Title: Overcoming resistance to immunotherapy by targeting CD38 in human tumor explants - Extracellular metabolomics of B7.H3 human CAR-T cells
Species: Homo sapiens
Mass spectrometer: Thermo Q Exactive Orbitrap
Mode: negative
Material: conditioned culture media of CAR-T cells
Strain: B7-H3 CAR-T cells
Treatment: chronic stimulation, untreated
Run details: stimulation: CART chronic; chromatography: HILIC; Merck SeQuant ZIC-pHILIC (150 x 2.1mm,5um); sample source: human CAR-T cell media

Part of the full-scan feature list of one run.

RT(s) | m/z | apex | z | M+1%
630 | 117.036 | 3.2e5 | - | -
630 | 251.017 | 2.9e5 | - | -
633 | 130.998 | 7.5e5 | - | -
633 | 313.004 | 7.0e5 | - | -
634 | 83.014 | 2.1e6 | - | -
634 | 425.003 | 1.7e6 | 1 | 12
634 | 95.980 | 1.7e6 | - | -
634 | 453.025 | 1.1e6 | - | -
634 | 443.013 | 8.9e5 | 1 | 15
634 | 387.054 | 6.4e5 | - | -
634 | 276.972 | 5.9e5 | - | -
634 | 502.979 | 5.1e5 | 1 | 31
634 | 341.072 | 4.9e5 | - | -
634 | 391.012 | 4.4e5 | - | -
634 | 74.007 | 4.2e5 | - | -
634 | 342.990 | 4.0e5 | - | -
634 | 96.985 | 3.7e5 | - | -
634 | 239.032 | 3.2e5 | - | -
634 | 273.072 | 3.1e5 | - | -
635 | 501.023 | 1.1e6 | 1 | 23
635 | 431.043 | 6.9e5 | - | -
635 | 293.997 | 5.3e5 | - | -
635 | 278.996 | 5.1e5 | - | -
635 | 471.035 | 4.5e5 | - | -
635 | 294.082 | 4.0e5 | - | -
635 | 479.040 | 3.6e5 | - | -
635 | 369.043 | 3.5e5 | - | -
635 | 439.029 | 3.5e5 | - | -
635 | 449.054 | 3.3e5 | - | -
636 | 247.030 | 3.1e6 | - | -
636 | 151.984 | 2.8e6 | - | -
636 | 228.051 | 7.1e5 | - | -
636 | 117.997 | 4.5e5 | - | -
636 | 413.033 | 4.3e5 | - | -
636 | 147.024 | 3.6e5 | - | -
636 | 243.008 | 3.2e5 | - | -
636 | 446.074 | 3.0e5 | - | -
636 | 153.980 | 2.9e5 | - | -
637 | 358.975 | 1.4e6 | - | -
637 | 175.984 | 8.1e5 | - | -
637 | 265.056 | 4.7e5 | - | -
637 | 233.077 | 3.4e5 | - | -
637 | 249.026 | 3.3e5 | - | -
637 | 129.014 | 2.8e5 | - | -
638 | 406.031 | 1.7e6 | - | -
638 | 424.041 | 1.1e6 | - | -
638 | 379.033 | 8.0e5 | - | -
638 | 456.952 | 6.0e5 | - | -
638 | 330.953 | 5.5e5 | - | -
638 | 395.027 | 5.0e5 | - | -
638 | 423.022 | 4.2e5 | - | -
638 | 397.043 | 3.8e5 | - | -
638 | 629.698 | 3.5e5 | - | -
639 | 314.993 | 6.2e5 | - | -
639 | 242.030 | 6.1e5 | - | -
639 | 136.949 | 5.7e5 | - | -
639 | 377.017 | 5.1e5 | - | -
639 | 434.970 | 4.9e5 | - | -
639 | 124.007 | 2.9e5 | - | -
641 | 296.982 | 1.6e6 | - | -
641 | 394.959 | 1.2e6 | - | -
641 | 304.991 | 4.5e5 | - | -
641 | 245.971 | 4.5e5 | - | -
641 | 295.986 | 3.5e5 | - | -
642 | 371.026 | 4.8e5 | - | -
642 | 426.818 | 4.5e5 | - | -
642 | 139.980 | 3.2e5 | - | -
643 | 229.011 | 8.7e5 | - | -
643 | 176.925 | 6.8e5 | - | -
643 | 300.909 | 5.9e5 | - | -
643 | 154.998 | 3.8e5 | - | -
643 | 413.870 | 3.8e5 | - | -
643 | 392.904 | 3.2e5 | - | -
643 | 378.886 | 2.9e5 | - | -
644 | 610.801 | 2.4e6 | - | -
644 | 140.976 | 1.9e6 | - | -
644 | 684.834 | 1.2e6 | - | -
644 | 652.756 | 1.2e6 | - | -
644 | 88.988 | 9.8e5 | - | -
644 | 255.912 | 8.4e5 | - | -
644 | 228.027 | 6.4e5 | - | -
644 | 608.836 | 5.7e5 | - | -
644 | 245.006 | 5.0e5 | - | -
644 | 216.916 | 5.0e5 | - | -
644 | 436.827 | 4.9e5 | - | -
644 | 256.917 | 4.3e5 | - | -
644 | 280.909 | 3.9e5 | - | -
644 | 401.069 | 3.5e5 | - | -
644 | 260.088 | 3.4e5 | - | -
645 | 488.876 | 2.9e6 | - | -
645 | 132.946 | 2.9e6 | - | -
645 | 586.854 | 1.9e6 | - | -
645 | 510.860 | 1.4e6 | - | -
645 | 496.862 | 1.0e6 | - | -
645 | 538.818 | 8.2e5 | - | -
645 | 360.876 | 7.3e5 | - | -
645 | 432.856 | 6.4e5 | - | -
645 | 122.966 | 6.2e5 | - | -
645 | 782.811 | 6.0e5 | - | -
645 | 634.748 | 5.5e5 | - | -
